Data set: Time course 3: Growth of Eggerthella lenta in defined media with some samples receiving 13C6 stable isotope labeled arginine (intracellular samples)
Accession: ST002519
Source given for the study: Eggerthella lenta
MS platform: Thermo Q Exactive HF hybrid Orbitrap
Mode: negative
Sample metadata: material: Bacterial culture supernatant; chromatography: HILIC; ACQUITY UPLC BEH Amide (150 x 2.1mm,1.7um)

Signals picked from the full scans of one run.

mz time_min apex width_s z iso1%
68.0142 7.93 2.3e4 10 - -
164.8976 7.93 2.3e4 10 - -
154.0146 7.93 2.2e4 5 - -
178.9033 7.93 2.0e4 22 - -
101.9415 7.93 2.0e4 18 - -
115.9286 7.93 1.5e4 8 - -
124.9550 7.93 1.5e4 23 - -
111.0200 7.94 1.6e5 17 - -
115.9448 7.94 7.5e4 3 - -
258.9160 7.94 6.3e4 26 - -
119.9076 7.94 5.4e4 24 - -
90.9877 7.94 5.0e4 15 - -
201.9653 7.94 3.9e4 3 - -
221.9515 7.94 3.8e4 3 - -
200.8590 7.94 3.3e4 18 - -
88.0405 7.94 2.7e4 27 - -
221.8427 7.94 2.2e4 15 - -
170.8709 7.94 2.1e4 20 - -
212.9110 7.94 2.0e4 19 - -
171.9107 7.94 1.8e4 20 - -
328.9041 7.94 1.6e4 12 - -
216.8769 7.94 1.4e4 17 - -
144.9571 7.95 3.8e4 5 - -
196.9028 7.95 1.8e4 22 - -
118.0510 7.98 1.9e5 3 - -
201.0519 7.98 1.6e5 3 - -
245.0417 7.98 8.6e4 3 - -
267.0080 7.98 5.3e4 8 - -
335.8914 7.98 3.5e4 21 - -
171.0413 7.98 2.1e4 5 - -
148.9188 7.98 1.7e4 20 - -
182.8967 7.98 1.4e4 23 - -
167.0826 7.99 1.8e4 3 - -
205.8398 7.99 1.4e4 5 - -
231.9989 7.99 1.4e4 4 - -
91.0082 8.00 1.6e4 8 - -
189.9970 8.03 7.7e4 15 - -
187.1089 8.03 6.8e4 4 - -
287.0523 8.03 4.8e4 3 - -
259.1301 8.03 4.7e4 4 - -
207.9313 8.03 2.9e4 25 - -
100.9373 8.03 2.0e4 4 - -
130.0510 8.04 1.7e5 9 - -
132.9235 8.04 1.1e5 15 - -
135.8948 8.04 7.4e4 20 - -
233.9708 8.04 3.4e4 3 - -
170.9630 8.04 2.5e4 3 - -
239.9033 8.04 2.5e4 20 - -
144.9300 8.04 2.3e4 8 - -
144.9177 8.04 2.3e4 11 - -
204.9445 8.04 2.1e4 17 - -
192.9115 8.04 1.9e4 25 - -
240.8711 8.04 1.8e4 24 - -
118.9327 8.04 1.7e4 8 - -
162.9399 8.04 1.5e4 12 - -
196.8773 8.05 1.4e4 20 - -
115.9163 8.06 3.8e4 13 - -
137.8918 8.06 2.7e4 19 - -
212.0177 8.06 1.4e4 18 - -
136.8917 8.07 1.9e5 19 - -
173.0069 8.07 3.0e4 15 - -
159.9392 8.07 2.2e4 22 - -
90.9336 8.07 2.1e4 26 - -
121.9046 8.07 1.8e4 12 - -
144.9432 8.07 1.5e4 26 - -
161.9137 8.08 4.1e4 15 - -
346.9937 8.08 1.6e4 3 - -
207.9188 8.09 2.4e4 18 - -
294.8311 8.09 2.4e4 16 - -
116.9340 8.09 1.4e4 4 - -
215.8769 8.11 7.3e4 18 - -
132.8679 8.12 7.6e4 25 - -
255.8225 8.12 7.3e4 6 - -
91.0193 8.12 5.6e4 11 - -
153.8686 8.12 5.4e4 8 1 18
197.9633 8.12 4.5e4 25 - -
265.8511 8.12 4.4e4 15 - -
214.8799 8.12 4.1e4 15 - -
315.8336 8.12 3.7e4 8 - -
115.9169 8.12 3.2e4 8 - -
215.8688 8.12 3.1e4 21 - -
217.0465 8.12 2.9e4 3 - -
317.8306 8.12 2.9e4 11 - -
325.8625 8.12 2.7e4 16 - -
91.0072 8.12 2.2e4 5 - -
144.9309 8.12 2.1e4 5 - -
100.9372 8.12 2.1e4 3 - -
148.9702 8.12 1.6e4 20 - -
212.1309 8.12 1.5e4 21 - -
194.8978 8.12 1.5e4 21 - -
213.8799 8.13 2.2e5 19 - -
146.9387 8.13 1.9e5 11 - -
163.8975 8.13 1.8e5 23 - -
119.9470 8.13 8.5e4 22 - -
128.9596 8.13 7.2e4 6 - -
257.8194 8.13 6.8e4 6 - -
201.9062 8.13 5.7e4 21 - -
134.8653 8.13 5.6e4 25 - -
100.9354 8.13 4.9e4 4 - -
180.8997 8.13 4.7e4 23 - -
